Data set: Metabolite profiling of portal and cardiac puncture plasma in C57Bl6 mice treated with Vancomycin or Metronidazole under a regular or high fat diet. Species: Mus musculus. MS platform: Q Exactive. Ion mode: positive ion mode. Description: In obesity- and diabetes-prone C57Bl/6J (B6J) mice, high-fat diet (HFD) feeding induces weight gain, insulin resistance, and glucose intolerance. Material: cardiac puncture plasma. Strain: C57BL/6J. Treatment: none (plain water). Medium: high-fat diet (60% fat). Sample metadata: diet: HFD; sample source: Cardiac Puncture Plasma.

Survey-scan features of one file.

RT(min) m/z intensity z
14.46 75.099 4.1e5 -
14.46 118.064 1.9e5 -
14.48 126.054 2.2e5 -
14.50 79.021 2.1e6 -
14.51 126.054 2.3e5 1
14.53 75.100 4.0e5 -
14.55 75.099 4.1e5 -
14.57 79.021 2.0e6 -
14.61 75.099 4.1e5 -
14.64 171.148 5.3e5 -
14.66 75.099 4.2e5 -
14.69 79.021 1.8e6 -
14.72 75.100 4.0e5 -
14.72 126.054 2.4e5 -
14.73 79.021 1.9e6 -
14.81 79.021 1.7e6 -
14.82 125.985 7.3e5 -
14.85 141.958 5.5e5 -
14.87 171.148 5.4e5 -
14.88 126.054 2.2e5 -
14.89 79.021 1.8e6 -
14.95 79.021 1.9e6 -
14.95 128.070 1.7e5 -
15.00 79.021 1.9e6 -
15.01 79.021 1.8e6 -
15.01 75.099 3.8e5 -
15.02 125.986 5.9e5 -
15.03 79.021 2.0e6 -
15.04 79.021 1.9e6 -
15.06 79.021 1.9e6 -
15.06 163.132 7.0e5 -
15.06 167.012 7.0e5 -
15.06 75.099 4.3e5 -
15.09 75.099 4.0e5 -
15.10 141.958 6.9e5 -
15.11 102.127 2.0e6 -
15.13 171.148 5.7e5 -
15.13 79.021 1.8e6 -
15.16 79.021 1.8e6 -
15.17 126.054 2.2e5 -
15.17 79.021 1.8e6 -
15.18 102.127 1.9e6 -
15.19 79.021 1.8e6 -
15.19 214.078 1.8e5 -
15.21 118.064 1.9e5 -
15.23 128.070 1.7e5 -
15.24 141.958 6.6e5 -
15.24 102.127 2.0e6 -
15.24 79.021 1.8e6 -
15.24 163.132 6.8e5 -
15.24 125.986 6.2e5 -
15.24 206.151 4.8e5 1
15.25 79.021 1.9e6 -
15.26 75.099 4.2e5 -
15.31 110.019 1.7e5 -
15.33 75.099 4.0e5 -
15.33 118.064 1.7e5 -
15.34 75.099 3.7e5 -
15.38 126.054 2.4e5 -
15.39 100.075 1.9e5 -
15.39 75.099 4.0e5 -
15.43 79.021 1.7e6 -
15.45 126.054 2.3e5 -
15.47 171.148 5.0e5 -
15.47 79.021 1.8e6 -
15.54 171.148 5.3e5 -
15.55 79.021 1.8e6 -
15.56 79.021 1.6e6 -
15.59 126.054 2.0e5 -
15.61 171.185 4.4e5 -
15.62 128.070 1.6e5 -
15.63 79.021 1.8e6 -
15.63 75.100 3.3e5 1
15.63 118.064 1.8e5 -
15.64 84.959 1.6e5 -
15.65 102.127 1.9e6 -
15.65 79.021 1.7e6 -
15.66 75.099 4.1e5 -
15.67 214.077 1.7e5 -
15.69 75.099 4.2e5 -
15.71 79.021 1.7e6 -
15.75 79.021 1.7e6 -
15.79 75.099 4.3e5 -
15.93 79.021 1.5e6 -
15.93 75.099 4.0e5 -
